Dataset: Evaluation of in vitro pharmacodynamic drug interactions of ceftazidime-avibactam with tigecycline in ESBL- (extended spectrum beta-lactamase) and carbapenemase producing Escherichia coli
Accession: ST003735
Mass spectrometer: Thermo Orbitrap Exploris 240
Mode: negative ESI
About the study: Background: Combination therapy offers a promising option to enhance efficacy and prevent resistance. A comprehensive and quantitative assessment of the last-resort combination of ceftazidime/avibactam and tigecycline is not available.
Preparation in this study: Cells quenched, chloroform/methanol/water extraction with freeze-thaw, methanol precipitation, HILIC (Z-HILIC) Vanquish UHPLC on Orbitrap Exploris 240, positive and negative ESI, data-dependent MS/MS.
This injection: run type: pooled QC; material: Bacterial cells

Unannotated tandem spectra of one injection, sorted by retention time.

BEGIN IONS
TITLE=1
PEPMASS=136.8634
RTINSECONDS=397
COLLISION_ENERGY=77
44.6857 1
80.4566 1
107.6985 1
109.3386 1
136.8630 100
END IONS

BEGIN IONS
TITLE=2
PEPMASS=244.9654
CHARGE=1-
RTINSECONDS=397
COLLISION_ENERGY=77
59.0138 100
63.0623 13
63.4803 14
64.6880 14
72.5142 14
92.8485 15
115.2479 15
162.4042 15
164.9386 13
END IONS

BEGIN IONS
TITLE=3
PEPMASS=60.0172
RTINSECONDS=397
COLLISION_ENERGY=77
60.0173 100
END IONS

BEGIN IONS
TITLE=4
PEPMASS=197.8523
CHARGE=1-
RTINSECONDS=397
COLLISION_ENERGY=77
45.9935 4
61.9884 100
END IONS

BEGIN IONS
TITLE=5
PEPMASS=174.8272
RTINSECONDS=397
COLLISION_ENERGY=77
47.1204 2
77.3691 2
107.1867 3
174.8286 100
END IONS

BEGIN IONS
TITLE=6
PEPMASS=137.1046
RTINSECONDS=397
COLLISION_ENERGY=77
99.9263 4
137.1048 100
END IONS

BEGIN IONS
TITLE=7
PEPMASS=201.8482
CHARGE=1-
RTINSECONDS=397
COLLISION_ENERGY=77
59.0137 18
61.9884 100
END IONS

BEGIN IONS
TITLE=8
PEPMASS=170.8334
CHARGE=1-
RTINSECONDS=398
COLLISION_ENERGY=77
74.9953 1
129.0773 1
170.8335 100
END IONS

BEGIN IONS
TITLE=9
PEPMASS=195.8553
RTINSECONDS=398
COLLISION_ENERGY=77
61.9885 100
END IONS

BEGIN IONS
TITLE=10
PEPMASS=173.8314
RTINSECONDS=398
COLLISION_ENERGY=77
43.5468 17
77.3473 16
115.3952 17
137.2785 18
140.3618 18
173.8316 100
END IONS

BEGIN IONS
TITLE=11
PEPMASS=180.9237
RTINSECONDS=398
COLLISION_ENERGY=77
41.0147 13
49.9160 8
79.9896 9
83.0252 100
92.9770 9
180.9238 19
END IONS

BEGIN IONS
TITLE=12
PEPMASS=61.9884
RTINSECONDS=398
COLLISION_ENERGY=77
45.9935 6
61.9885 100
END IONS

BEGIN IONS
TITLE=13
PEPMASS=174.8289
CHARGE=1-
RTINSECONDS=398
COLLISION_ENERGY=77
41.0374 3
71.2456 3
81.7069 3
174.8287 100
END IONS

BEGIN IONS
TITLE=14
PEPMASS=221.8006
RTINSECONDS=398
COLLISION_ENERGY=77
123.9022 100
221.8008 11
END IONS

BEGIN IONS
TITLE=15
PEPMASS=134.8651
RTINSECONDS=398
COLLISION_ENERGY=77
99.9263 1
134.8656 100
END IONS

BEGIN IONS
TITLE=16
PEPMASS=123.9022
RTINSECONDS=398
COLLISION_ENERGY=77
46.0708 2
74.9875 2
94.0304 3
123.9022 100
END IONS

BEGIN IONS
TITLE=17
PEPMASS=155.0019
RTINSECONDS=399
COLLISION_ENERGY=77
58.1441 100
64.5116 91
73.8908 98
124.1216 100
END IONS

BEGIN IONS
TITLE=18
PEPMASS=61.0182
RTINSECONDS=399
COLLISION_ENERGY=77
61.0182 100
END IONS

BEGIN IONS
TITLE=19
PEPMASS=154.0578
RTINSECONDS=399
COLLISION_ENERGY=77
47.9995 100
END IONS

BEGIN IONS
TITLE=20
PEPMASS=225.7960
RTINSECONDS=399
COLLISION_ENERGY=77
123.9020 23
125.8999 100
127.8975 23
225.7961 18
END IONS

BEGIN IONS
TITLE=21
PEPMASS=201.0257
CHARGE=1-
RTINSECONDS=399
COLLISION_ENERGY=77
59.0139 100
61.9883 19
157.0364 5
END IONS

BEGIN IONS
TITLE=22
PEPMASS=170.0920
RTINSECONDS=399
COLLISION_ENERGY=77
72.0091 39
98.0691 22
134.8658 50
153.0654 100
170.0925 71
END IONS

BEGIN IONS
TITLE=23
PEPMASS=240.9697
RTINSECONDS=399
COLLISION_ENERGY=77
50.3749 8
51.3890 8
52.1754 8
59.0139 100
67.8646 8
145.4454 10
END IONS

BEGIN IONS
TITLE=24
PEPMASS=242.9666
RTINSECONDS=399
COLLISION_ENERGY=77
50.7504 10
59.0140 100
140.3193 10
203.7776 10
206.2838 12
END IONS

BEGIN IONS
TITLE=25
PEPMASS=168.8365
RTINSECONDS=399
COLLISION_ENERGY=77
100.1355 1
168.8365 100
END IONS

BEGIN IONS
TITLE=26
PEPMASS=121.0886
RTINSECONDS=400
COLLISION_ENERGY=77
77.4796 3
88.8248 3
121.0887 100
END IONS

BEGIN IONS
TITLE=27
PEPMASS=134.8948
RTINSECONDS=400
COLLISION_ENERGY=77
99.9258 12
134.8940 100
END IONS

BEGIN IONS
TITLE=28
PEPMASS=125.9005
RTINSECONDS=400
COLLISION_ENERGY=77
41.0924 3
45.0164 3
45.4343 2
47.1255 3
90.6669 3
125.8999 100
END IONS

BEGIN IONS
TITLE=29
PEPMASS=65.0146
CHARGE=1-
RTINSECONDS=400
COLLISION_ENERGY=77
45.6965 6
65.0147 100
END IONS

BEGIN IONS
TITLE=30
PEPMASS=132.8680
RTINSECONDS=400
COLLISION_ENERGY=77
132.8681 100
132.8952 1
133.0523 1
END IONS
